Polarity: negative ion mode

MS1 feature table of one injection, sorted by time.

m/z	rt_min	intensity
335.063	8.94	5.9e4
330.048	8.94	5.7e4
378.049	8.94	5.2e4
294.083	8.94	4.9e4
279.073	8.94	4.6e4
381.049	8.97	2.5e5
380.048	8.97	1.8e5
138.020	8.97	9.9e4
426.090	8.97	5.2e4
265.057	8.99	6.8e5
409.080	8.99	1.4e5
420.072	8.99	7.4e4
406.044	8.99	6.4e4
425.074	8.99	5.2e4
409.044	8.99	6.5e5
427.054	8.99	2.8e5
351.074	8.99	2.2e5
426.070	8.99	1.8e5
408.048	8.99	1.7e5
398.058	8.99	1.2e5
477.070	8.99	7.1e4
426.058	8.99	6.7e4
118.023	8.99	6.2e4
343.029	8.99	6.1e4
230.003	8.99	6.1e4
294.994	8.99	5.8e4
238.979	9.02	3.0e5
203.020	9.02	2.7e5
88.988	9.02	1.9e5
132.868	9.02	1.5e5
191.029	9.02	1.2e5
160.842	9.02	1.1e5
424.090	9.02	1.0e5
100.041	9.02	9.8e4
80.965	9.02	9.0e4
333.063	9.02	7.9e4
118.999	9.02	7.2e4
183.007	9.02	5.6e4
335.064	9.02	5.2e4
400.074	9.02	5.1e4
